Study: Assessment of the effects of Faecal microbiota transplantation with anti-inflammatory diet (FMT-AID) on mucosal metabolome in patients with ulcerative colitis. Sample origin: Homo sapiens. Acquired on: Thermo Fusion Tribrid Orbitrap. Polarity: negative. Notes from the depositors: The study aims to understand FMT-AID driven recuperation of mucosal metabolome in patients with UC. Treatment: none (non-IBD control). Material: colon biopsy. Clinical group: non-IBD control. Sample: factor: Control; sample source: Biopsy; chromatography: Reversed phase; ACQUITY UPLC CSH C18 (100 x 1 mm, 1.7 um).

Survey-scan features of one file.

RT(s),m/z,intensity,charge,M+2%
619,407.1875,2.2e4,-,-
619,310.1781,1.0e4,-,-
619,100.9258,1.0e4,-,-
619,503.2974,9.3e3,-,-
621,241.1810,6.2e4,-,-
621,285.2073,5.9e4,-,-
621,267.1439,5.3e4,-,-
621,165.0407,5.0e4,-,-
621,323.1688,4.0e4,1,-
621,580.4950,3.7e4,1,-
621,325.1958,2.7e4,-,-
621,91.0135,2.6e4,-,-
621,365.1404,2.0e4,-,-
621,148.9187,1.9e4,-,-
621,129.9362,1.7e4,-,-
621,555.2731,1.5e4,-,-
621,189.9315,1.4e4,-,-
621,644.3937,1.2e4,-,-
621,68.9955,1.0e4,-,-
622,483.2729,9.9e4,-,-
622,854.5929,7.0e4,1,-
622,830.5932,6.4e4,1,-
622,328.1835,3.8e4,-,-
622,173.9261,2.9e4,-,-
622,309.1533,2.8e4,-,-
622,826.5614,2.7e4,1,-
622,802.5614,2.6e4,-,-
622,249.1532,2.4e4,-,-
622,598.3082,2.1e4,-,-
622,497.2952,1.8e4,-,-
622,311.1067,1.8e4,-,-
622,294.1834,1.7e4,-,-
622,724.5187,1.4e4,-,-
622,546.2825,1.4e4,-,-
622,389.2099,1.3e4,-,-
622,469.2268,1.3e4,-,-
622,499.3099,1.3e4,-,-
622,295.1375,1.3e4,-,-
622,186.1135,1.2e4,-,-
622,273.2073,1.1e4,-,-
622,238.0776,1.1e4,-,-
622,355.1955,1.0e4,-,-
622,145.9308,9.9e3,-,-
622,541.3206,9.7e3,-,-
622,159.1026,9.3e3,-,-
624,589.3497,7.9e4,-,-
624,764.5244,4.2e4,1,-
624,377.2731,3.3e4,-,-
624,339.2149,2.8e4,-,-
624,515.3050,2.5e4,-,-
624,411.2155,2.3e4,-,-
624,328.1622,2.1e4,-,-
624,305.1891,2.0e4,-,-
624,544.3773,1.6e4,-,-
624,232.9319,1.2e4,-,-
624,88.0402,9.6e3,-,-
624,441.2527,8.9e3,-,-
626,509.2883,7.5e4,1,-
626,481.3647,6.8e4,-,-
626,376.1556,6.6e4,-,-
626,363.2154,5.5e4,-,-
626,207.1027,2.5e4,-,-
626,536.2995,2.4e4,-,-
626,287.2230,2.2e4,-,-
626,536.3723,2.0e4,-,-
626,531.2729,1.4e4,-,-
626,339.2120,1.3e4,-,-
626,381.2647,1.2e4,-,-
626,421.2719,9.2e3,-,-
628,307.2281,7.1e4,-,-
628,229.1810,6.4e4,-,-
628,418.2447,5.9e4,-,-
628,415.2256,4.8e4,1,-
628,483.3191,4.0e4,-,-
628,740.5245,3.2e4,1,-
628,194.9243,3.1e4,-,-
628,325.1961,2.4e4,-,-
628,299.1603,2.1e4,-,-
628,84.9905,1.3e4,-,-
628,341.2698,1.2e4,-,-
628,375.2388,1.0e4,-,-
628,307.1592,1.0e4,-,-
628,601.3265,9.5e3,-,-
628,701.5326,9.1e3,-,-
628,101.9413,8.4e3,-,-
629,387.2154,4.1e4,-,-
629,378.2418,2.7e4,-,-
629,377.2464,2.4e4,-,-
629,429.1739,1.9e4,-,-
629,301.2174,1.7e4,-,-
629,300.1525,1.3e4,-,-
629,263.1655,1.1e4,-,-
629,115.9228,9.4e3,-,-
631,311.2228,8.8e4,-,-
631,743.4133,4.9e4,1,-
631,353.2159,3.8e4,-,-
631,187.9418,1.8e4,-,-
631,355.2048,1.7e4,-,-
633,243.1967,6.7e4,-,-
633,394.2365,3.9e4,-,-
633,91.0054,3.2e4,-,-
633,315.1967,2.5e4,-,-
633,409.2720,1.7e4,-,-
633,448.2471,1.2e4,-,-
635,313.1756,7.0e4,-,-
635,586.3154,6.0e4,-,-
635,375.2307,5.1e4,1,-
635,311.1581,3.1e4,-,-
635,392.2290,2.6e4,-,-
635,358.1450,2.5e4,-,-
635,283.2281,2.0e4,-,-
635,355.3218,1.5e4,-,-
635,183.0117,9.5e3,-,-
635,100.9258,9.4e3,-,-
637,653.3447,5.9e4,-,-
637,401.2464,4.8e4,-,-
637,407.2569,3.0e4,-,-
637,336.1098,2.0e4,-,-
637,510.2529,9.5e3,-,-
637,273.2074,8.3e3,-,-
638,301.1662,6.7e4,-,-
638,348.1707,5.7e4,-,-
638,360.1607,5.2e4,-,-
638,285.2437,5.2e4,-,-
638,503.2655,1.6e4,-,-
638,329.2699,1.5e4,-,-
638,550.3151,1.4e4,-,-
638,566.3467,1.2e4,-,-
638,178.9773,9.8e3,-,-
638,291.1642,9.2e3,-,-
640,378.2861,2.7e4,-,-
640,325.1753,2.2e4,-,-
640,311.1087,1.7e4,-,-
640,264.8370,1.6e4,-,-
640,405.2778,1.6e4,-,-
640,372.3120,1.3e4,-,-
640,771.5193,1.0e4,-,-
640,455.2479,9.7e3,-,-
640,339.1903,9.0e3,-,-
640,369.3012,8.8e3,-,-
640,123.0086,8.8e3,-,-
642,606.3028,2.7e4,-,-
642,361.2058,1.5e4,-,-
642,431.2441,1.5e4,-,-
642,325.1483,1.2e4,-,-
642,310.1780,9.8e3,-,-
644,481.3536,5.7e4,1,-
644,532.3024,4.4e4,-,-
644,311.1589,3.1e4,-,-
644,325.1739,3.0e4,-,-
644,337.1844,3.0e4,-,-
644,381.2471,2.1e4,-,-
644,333.1841,1.8e4,-,-
644,564.2403,1.3e4,-,-
644,339.1878,1.3e4,-,-
644,321.2203,1.2e4,-,-
644,102.9377,9.6e3,-,-
645,243.1967,9.2e4,-,-
645,299.1490,7.1e4,-,-
645,355.1584,5.1e4,-,-
645,405.1740,3.2e4,-,-
645,421.2269,3.1e4,-,-
645,442.1666,2.6e4,-,-
645,284.2234,2.4e4,-,-
645,239.0598,2.1e4,-,-
645,395.2628,1.4e4,-,-
645,745.5589,1.0e4,-,-
645,81.2958,8.2e3,-,-
647,255.2331,8.1e4,1,-
647,317.2123,6.3e4,-,-
647,568.2659,5.3e4,-,-
647,447.3329,4.5e4,-,-
647,474.2861,4.4e4,-,-
647,666.0601,3.2e4,1,-
647,311.1805,2.9e4,-,-
647,367.2314,2.3e4,-,-
647,391.2982,2.2e4,-,-
647,464.3343,2.1e4,-,-
647,303.2003,1.9e4,-,-
647,337.2059,1.8e4,-,-
647,301.2386,1.8e4,-,-
647,359.1903,1.8e4,-,-
647,283.1375,1.6e4,-,-
647,437.3036,1.4e4,-,-
647,133.0141,1.3e4,-,-
647,600.2038,1.3e4,-,-
647,412.2859,1.2e4,-,-
647,402.2496,1.2e4,-,-
647,185.1183,1.1e4,-,-
647,130.9468,1.1e4,-,-
647,297.1630,1.1e4,-,-
647,476.2964,1.0e4,-,-
647,403.1640,9.1e3,-,-
647,77.7919,9.1e3,-,-
647,452.2869,8.1e3,-,-
649,496.3411,2.8e4,-,-
649,325.1960,2.7e4,-,-
649,433.2724,1.7e4,-,-
649,494.3257,1.6e4,-,-
649,709.4079,1.5e4,-,-
